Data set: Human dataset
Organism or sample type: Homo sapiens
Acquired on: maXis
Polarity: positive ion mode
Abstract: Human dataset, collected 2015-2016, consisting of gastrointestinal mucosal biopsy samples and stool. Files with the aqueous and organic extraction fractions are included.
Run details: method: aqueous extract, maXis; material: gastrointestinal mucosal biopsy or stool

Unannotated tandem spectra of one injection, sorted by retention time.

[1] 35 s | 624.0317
475.9909: 37, 477.9870: 48, 540.0046: 122, 558.0134: 36, 622.0287: 999

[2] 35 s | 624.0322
477.9873: 54, 540.0045: 127, 558.0150: 45, 622.0283: 999

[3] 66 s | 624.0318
393.9689: 41, 475.9922: 38, 477.9874: 50, 540.0040: 116, 558.0151: 42, 622.0286: 999

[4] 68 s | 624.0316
393.9693: 32, 477.9880: 43, 540.0043: 112, 558.0151: 48, 622.0289: 999

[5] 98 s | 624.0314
455.9854: 34, 477.9882: 53, 540.0048: 116, 558.0140: 42, 622.0288: 999

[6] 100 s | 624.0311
393.9693: 32, 475.9919: 31, 477.9881: 50, 540.0050: 129, 558.0137: 40, 622.0288: 999

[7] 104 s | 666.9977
475.9895: 36, 477.9880: 65, 540.0031: 130, 622.0268: 999, 623.0300: 178, 624.0330: 51

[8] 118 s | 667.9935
331.9470: 30, 393.9669: 59, 415.9764: 44, 477.9880: 39, 540.0004: 137, 558.0136: 40, 602.0208: 33, 621.7178: 34, 622.0256: 999, 622.1005: 41, 623.0281: 419, 623.1648: 33, 624.0328: 38, 641.6255: 31

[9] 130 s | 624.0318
393.9684: 32, 455.9862: 31, 475.9917: 31, 477.9871: 48, 540.0049: 121, 558.0142: 44, 622.0287: 999

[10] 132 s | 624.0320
477.9870: 43, 540.0045: 125, 558.0149: 40, 622.0284: 999

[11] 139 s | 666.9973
152.0515: 34, 393.9716: 30, 455.9906: 35, 477.9823: 38, 540.0026: 106, 541.0024: 35, 558.0182: 30, 602.0150: 33, 622.0273: 999, 622.1350: 31, 623.0302: 179, 624.0255: 83

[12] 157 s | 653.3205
51.9440: 152, 120.0781: 367, 130.0791: 138, 135.9893: 131, 168.0788: 129, 175.1187: 308, 185.0927: 172, 189.1004: 165, 241.1291: 131, 250.1195: 138, 255.1207: 129, 260.1425: 190, 272.1040: 134, 277.1141: 202, 287.1938: 136, 293.0545: 143, 301.1608: 138, 306.8307: 131, 310.8024: 134, 311.1248: 131, 312.0477: 145, 323.1992: 161, 346.1304: 147, 390.2362: 131, 411.3009: 213, 415.9864: 136, 425.4948: 134, 461.1967: 172, 519.1528: 147, 535.2773: 172, 569.9733: 145, 611.2947: 240, 614.3307: 134, 634.2910: 150, 635.3043: 143, 653.3190: 999

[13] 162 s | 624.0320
455.9855: 32, 477.9882: 53, 540.0046: 131, 558.0148: 39, 622.0286: 999

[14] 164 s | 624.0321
393.9688: 31, 455.9860: 34, 477.9879: 51, 540.0045: 133, 558.0142: 45, 622.0287: 999

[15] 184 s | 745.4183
102.0531: 82, 110.0701: 228, 130.0495: 85, 130.1062: 82, 152.1227: 85, 171.1090: 83, 185.0900: 80, 193.0735: 85, 196.1098: 93, 225.1215: 148, 243.1465: 89, 253.1630: 100, 254.1183: 80, 307.6843: 83, 324.9418: 87, 328.1206: 82, 382.2012: 104, 399.2318: 98, 412.2809: 89, 484.2911: 112, 498.7453: 87, 507.2870: 93, 516.4974: 82, 520.9294: 91, 529.5485: 85, 566.2775: 84, 599.3486: 105, 600.3320: 104, 617.3674: 93, 622.0311: 101, 649.4641: 89, 677.1845: 100, 701.3776: 124, 705.9796: 113, 742.4384: 87, 745.4158: 999

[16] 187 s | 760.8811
153.0557: 164, 169.0959: 792, 170.1002: 160, 185.0912: 219, 213.0867: 370, 222.0041: 132, 240.1320: 932, 241.0781: 383, 241.1371: 180, 259.0891: 341, 276.1519: 270, 298.1410: 238, 316.1089: 139, 341.1802: 160, 342.1270: 999, 343.1312: 270, 344.1424: 150, 360.1387: 302, 408.2178: 322, 413.1678: 630, 426.1341: 142, 426.2337: 168, 431.1753: 235, 432.1691: 177, 444.2464: 571, 445.2452: 158, 451.2633: 140, 540.0004: 185, 541.2988: 147, 545.7950: 236, 602.0207: 179, 612.3348: 469, 613.3309: 184, 647.3392: 175, 677.9642: 267, 739.9767: 136

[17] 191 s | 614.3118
110.0696: 269, 127.0500: 237, 129.1025: 365, 131.1175: 662, 132.1264: 258, 155.0786: 222, 173.0893: 190, 182.0918: 350, 183.1463: 201, 201.0821: 318, 211.1385: 235, 212.1034: 207, 213.0850: 203, 217.0815: 209, 218.1630: 280, 225.1202: 254, 228.1642: 188, 242.1499: 999, 243.1532: 382, 245.0743: 211, 313.1781: 196, 316.1126: 218, 328.1953: 245, 329.1819: 335, 338.0938: 224, 339.2025: 538, 360.1012: 192, 393.1551: 201, 410.2418: 305, 411.1711: 188, 413.2000: 192, 528.1882: 324, 548.2948: 201, 556.3511: 579, 557.3406: 284, 560.2720: 205

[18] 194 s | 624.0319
393.9687: 33, 477.9877: 57, 540.0038: 127, 558.0148: 43, 622.0290: 999

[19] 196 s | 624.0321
393.9697: 32, 477.9890: 57, 540.0050: 126, 558.0140: 41, 622.0288: 999

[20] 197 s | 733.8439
129.0631: 149, 141.0659: 166, 145.0601: 155, 147.1134: 250, 157.1105: 158, 181.1040: 149, 187.0735: 153, 199.0667: 281, 217.0810: 173, 226.1251: 169, 227.0636: 999, 228.0602: 153, 245.0060: 149, 245.0770: 531, 250.0943: 162, 270.1089: 171, 286.1557: 149, 288.1166: 187, 304.8770: 171, 311.1564: 153, 316.1112: 819, 317.1160: 158, 317.1563: 227, 331.2065: 155, 340.2204: 149, 349.2031: 310, 350.2082: 164, 368.2437: 166, 371.2389: 160, 387.1518: 333, 468.2108: 166, 516.1634: 171, 548.2689: 151, 553.1855: 155, 564.8171: 187, 677.8470: 171

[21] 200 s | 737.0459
114.0557: 99, 126.0526: 161, 129.1027: 200, 143.1179: 141, 144.0659: 123, 157.0582: 167, 159.0752: 122, 187.0730: 115, 197.1320: 111, 213.1224: 111, 217.0793: 171, 227.0644: 712, 228.0679: 172, 241.0861: 106, 245.0749: 435, 258.1073: 98, 274.0978: 115, 286.1003: 119, 288.1170: 201, 316.1118: 999, 317.1149: 182, 345.1908: 145, 359.1559: 119, 373.1362: 100, 387.1459: 577, 388.1608: 169, 427.2036: 97, 462.2854: 127, 484.1700: 113, 486.2188: 135, 502.1798: 137, 502.2365: 98, 559.3083: 146, 603.2351: 118, 622.0358: 109, 645.4170: 99

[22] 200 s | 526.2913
110.0690: 320, 115.0834: 285, 129.1013: 453, 130.1063: 190, 140.1373: 224, 149.0736: 212, 157.0609: 276, 169.0968: 325, 169.1285: 251, 173.1271: 472, 179.0820: 273, 187.1087: 347, 187.1429: 463, 197.1644: 426, 217.0809: 251, 219.1259: 217, 222.1612: 199, 224.1764: 273, 228.1293: 244, 244.1641: 999, 245.1667: 229, 272.0866: 224, 287.1501: 224, 311.1916: 192, 355.1233: 221, 358.1974: 194, 361.1730: 224, 366.1678: 283, 373.1241: 217, 420.2401: 202, 438.2586: 204, 488.1573: 224, 490.2617: 214, 492.2546: 192, 507.3017: 261, 513.2849: 197

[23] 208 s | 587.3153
120.0848: 163, 126.0555: 129, 129.1031: 154, 147.1111: 416, 154.0470: 109, 185.1643: 337, 187.1103: 112, 189.0871: 129, 201.1234: 100, 205.0988: 104, 209.0845: 93, 213.1593: 213, 215.1330: 140, 217.0810: 142, 224.1031: 120, 226.1191: 109, 243.1041: 107, 244.1654: 360, 258.1030: 97, 278.1462: 125, 307.0002: 999, 309.1682: 94, 309.2485: 99, 310.1241: 133, 323.2208: 95, 325.0091: 179, 337.1076: 99, 346.6818: 108, 360.9965: 94, 389.1708: 155, 397.2057: 96, 470.2654: 94, 476.2371: 104, 495.9972: 93, 506.1632: 94, 558.0159: 440

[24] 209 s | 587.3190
132.0750: 83, 136.0743: 94, 143.1203: 84, 156.0119: 159, 169.1286: 101, 171.0764: 80, 175.1182: 162, 180.0783: 77, 185.1665: 132, 201.1261: 77, 217.0861: 137, 234.1421: 77, 236.0723: 80, 237.1302: 77, 286.1372: 81, 290.0955: 78, 298.1408: 88, 307.0030: 999, 308.0059: 133, 312.1953: 77, 314.1899: 78, 322.9628: 77, 325.0147: 134, 334.1797: 101, 360.1677: 78, 373.6610: 92, 375.1697: 80, 385.7025: 82, 436.7204: 98, 443.2085: 78, 488.3287: 79, 494.0048: 82, 506.1741: 100, 558.0203: 240, 559.0129: 104, 559.2332: 96

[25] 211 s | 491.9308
102.0530: 210, 115.0910: 120, 120.0802: 114, 129.1012: 999, 130.0853: 354, 130.1043: 158, 147.1108: 376, 153.0997: 143, 171.1101: 153, 173.0580: 128, 185.1240: 143, 186.1236: 130, 187.1056: 204, 189.0822: 128, 203.0640: 250, 204.0667: 116, 209.0949: 121, 226.1518: 187, 244.1648: 706, 268.1380: 114, 272.0865: 227, 281.1934: 115, 284.1284: 184, 290.0946: 440, 301.1497: 117, 302.1279: 139, 316.1447: 142, 354.1582: 121, 370.1715: 149, 383.1161: 131, 388.1797: 132, 389.1710: 137, 396.2185: 257, 414.2319: 390, 424.2249: 116, 458.3000: 144

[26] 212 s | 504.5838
102.0533: 193, 129.1011: 999, 130.0876: 212, 136.0759: 515, 147.1111: 668, 159.0998: 191, 167.0776: 234, 169.0544: 274, 171.0745: 383, 175.1168: 325, 181.0607: 283, 185.0976: 191, 188.0691: 245, 198.1221: 197, 199.0690: 419, 201.0846: 278, 217.0879: 247, 219.0766: 205, 223.1087: 327, 225.1293: 207, 230.1545: 390, 232.0853: 190, 233.0914: 190, 244.1634: 278, 247.1639: 232, 250.1155: 230, 296.1859: 235, 309.6902: 226, 325.1996: 234, 340.1619: 226, 341.1773: 239, 358.1071: 222, 397.2521: 197, 411.2285: 216, 424.2624: 218, 456.2868: 237

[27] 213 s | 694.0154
129.0987: 251, 143.1172: 176, 156.0119: 223, 159.0474: 155, 159.0735: 289, 171.1128: 238, 185.0514: 174, 187.1071: 185, 189.0876: 188, 215.0994: 203, 217.0810: 187, 227.0658: 516, 227.1018: 188, 230.1460: 280, 231.0949: 179, 240.1374: 285, 245.0747: 624, 246.0790: 241, 258.1127: 271, 258.1456: 273, 259.0921: 148, 268.0859: 150, 270.1119: 166, 276.1531: 238, 285.0161: 247, 286.1003: 157, 288.1189: 432, 313.1858: 163, 316.1136: 999, 317.1129: 410, 357.1791: 256, 387.1460: 457, 404.2518: 229, 468.2415: 150, 494.4225: 163, 669.2528: 161

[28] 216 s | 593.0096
102.0552: 31, 110.0703: 47, 120.0793: 39, 129.1019: 65, 155.0798: 30, 159.0928: 38, 307.0015: 999, 308.0028: 149, 308.9988: 499, 310.0017: 40, 325.0125: 36

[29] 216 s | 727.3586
120.0806: 288, 129.1027: 614, 131.1166: 398, 147.1107: 516, 181.0972: 443, 183.1504: 533, 185.0917: 290, 185.1298: 218, 199.1055: 240, 200.1049: 253, 209.0933: 433, 211.1415: 408, 213.0851: 215, 218.1479: 398, 242.1464: 421, 271.8976: 235, 285.0201: 516, 310.0985: 295, 310.1860: 223, 313.1877: 258, 328.1961: 318, 329.1791: 298, 339.2000: 621, 346.2079: 496, 350.1621: 225, 380.2136: 260, 432.1937: 223, 450.2345: 586, 504.2431: 238, 521.2646: 323, 539.3033: 215, 549.7594: 308, 556.3423: 999, 557.3395: 528, 650.3084: 230, 727.3644: 376

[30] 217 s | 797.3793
45.0370: 181, 129.1004: 249, 131.1153: 999, 139.0878: 204, 167.0816: 231, 183.1424: 221, 190.0941: 191, 196.1183: 194, 197.1275: 236, 200.1382: 256, 201.0887: 263, 208.0952: 306, 214.1534: 253, 225.1252: 554, 226.1170: 398, 228.1310: 221, 231.0570: 186, 231.1174: 196, 242.1488: 706, 243.1449: 251, 286.0163: 206, 295.1819: 268, 313.1851: 211, 340.2072: 246, 354.1744: 209, 366.2137: 196, 427.2794: 234, 444.2280: 201, 518.2070: 184, 558.1950: 189, 631.3076: 383, 650.8080: 216, 655.7972: 181, 706.2878: 204, 730.9536: 263, 795.4207: 201

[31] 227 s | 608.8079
104.0550: 161, 110.0695: 146, 120.0775: 143, 127.0856: 190, 129.1003: 604, 136.0769: 195, 146.0641: 287, 158.0912: 292, 169.1352: 185, 173.1265: 171, 174.0567: 240, 175.1186: 702, 187.0700: 309, 200.1420: 183, 212.0987: 171, 226.1166: 223, 226.1520: 144, 233.1309: 144, 235.1105: 166, 255.1079: 296, 299.1717: 173, 301.1816: 176, 311.2055: 186, 326.1506: 165, 343.1539: 186, 422.2125: 161, 458.1860: 180, 458.3251: 186, 464.7665: 346, 465.2660: 324, 467.2097: 206, 485.2671: 149, 557.3090: 148, 587.3685: 165, 603.2498: 173, 608.8068: 999

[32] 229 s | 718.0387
112.0858: 178, 129.1007: 999, 130.1054: 169, 136.0758: 385, 159.0725: 276, 181.1014: 148, 184.1029: 152, 193.0936: 161, 199.1069: 146, 203.1029: 178, 213.0869: 289, 216.1320: 152, 226.1156: 252, 226.1568: 208, 240.1373: 182, 243.1738: 175, 244.1283: 330, 260.2005: 163, 270.1436: 239, 285.1416: 148, 332.1208: 214, 339.1818: 165, 344.1273: 186, 402.1873: 160, 418.9026: 146, 453.2319: 193, 479.8835: 178, 522.6008: 152, 523.8512: 160, 526.2242: 163, 531.8293: 150, 552.7136: 158, 598.0781: 156, 603.4141: 178, 612.2881: 182, 672.3092: 156

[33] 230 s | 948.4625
129.0994: 74, 133.0603: 45, 143.1190: 75, 159.0736: 81, 171.1101: 44, 187.0695: 97, 189.0842: 46, 215.1015: 43, 217.0840: 50, 227.0649: 346, 228.0663: 47, 240.1292: 79, 245.0748: 317, 258.1075: 91, 286.1030: 111, 286.1352: 77, 288.1172: 211, 289.1202: 77, 298.1034: 48, 301.1487: 191, 302.1530: 57, 304.1108: 71, 316.1130: 999, 317.1154: 190, 318.1201: 56, 341.1438: 47, 344.1476: 44, 355.1219: 45, 357.1749: 62, 369.1394: 97, 373.1284: 44, 387.1500: 594, 388.1508: 140, 482.2203: 62, 486.2175: 93, 943.4188: 71

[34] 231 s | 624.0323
393.9686: 35, 455.9863: 30, 475.9923: 35, 477.9882: 43, 540.0046: 124, 558.0148: 44, 622.0290: 999

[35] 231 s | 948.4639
129.0991: 137, 159.0757: 137, 173.1273: 89, 204.0918: 98, 215.0998: 96, 217.0824: 145, 227.0661: 407, 230.1437: 101, 245.0732: 335, 258.1078: 93, 269.1189: 92, 288.1190: 235, 301.1447: 244, 310.1408: 89, 316.1120: 999, 317.1157: 285, 327.1580: 113, 329.1914: 134, 345.1386: 91, 360.0850: 103, 369.1319: 93, 371.1412: 103, 387.1488: 483, 388.1477: 238, 443.1947: 110, 486.2153: 226, 572.2365: 97, 591.2808: 104, 643.3348: 123, 700.3253: 122, 720.3653: 138, 733.1261: 91, 864.7801: 98, 882.3914: 104, 932.3867: 90, 946.8387: 107

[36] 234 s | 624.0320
475.9912: 31, 477.9890: 45, 540.0049: 119, 558.0145: 37, 622.0299: 999

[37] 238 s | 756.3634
101.0677: 185, 110.0695: 498, 126.0549: 176, 129.1019: 262, 155.0762: 179, 169.0949: 146, 169.1295: 172, 173.1261: 161, 185.0957: 309, 195.0802: 153, 197.1313: 156, 199.1082: 169, 201.1169: 176, 209.1013: 286, 215.1406: 211, 221.0978: 205, 226.1192: 151, 240.1328: 316, 247.1066: 158, 256.0901: 185, 258.1047: 267, 264.1204: 151, 266.1215: 246, 313.1901: 160, 334.1543: 143, 345.1340: 161, 355.1605: 231, 374.1405: 161, 417.7310: 148, 585.3232: 174, 622.0281: 163, 627.2773: 174, 674.8337: 168, 696.3565: 153, 720.8381: 161, 756.3673: 999

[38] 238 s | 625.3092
413.9768: 36, 455.9853: 40, 475.9923: 39, 477.9876: 71, 540.0037: 123, 541.0076: 41, 558.0139: 47, 622.0281: 999, 623.0295: 330

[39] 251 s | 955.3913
102.0524: 221, 131.0967: 187, 172.0603: 356, 203.0996: 247, 210.0906: 173, 213.0861: 195, 217.1004: 187, 229.1165: 218, 241.0766: 240, 259.0882: 259, 260.1057: 247, 268.0892: 263, 301.0984: 410, 302.1010: 242, 338.1119: 192, 356.1725: 171, 357.1185: 233, 374.1158: 536, 415.1410: 180, 430.1425: 372, 545.1727: 233, 546.1671: 240, 599.8439: 171, 658.9567: 187, 661.3162: 185, 697.2277: 325, 716.2431: 235, 719.6412: 183, 768.2549: 190, 772.3223: 171, 786.2745: 999, 786.4674: 173, 894.3343: 401, 896.3287: 173, 917.3669: 228, 918.3828: 192

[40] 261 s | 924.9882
157.0588: 476, 159.0896: 643, 173.1308: 554, 201.1226: 852, 208.0701: 481, 244.0901: 946, 244.1358: 450, 269.1874: 476, 280.1270: 497, 286.1608: 476, 288.1543: 633, 301.1360: 502, 303.1770: 617, 313.1866: 445, 329.1801: 533, 357.1750: 445, 375.1908: 999, 416.2150: 654, 444.2090: 863, 462.2194: 539, 466.2619: 439, 539.2787: 476, 547.3127: 696, 556.2899: 476, 575.3021: 528, 576.2966: 486, 583.3043: 560, 600.3352: 450, 610.2891: 445, 685.3464: 450, 756.3816: 471, 774.4012: 994, 775.3901: 460, 778.4001: 518, 910.9692: 450, 915.9694: 539
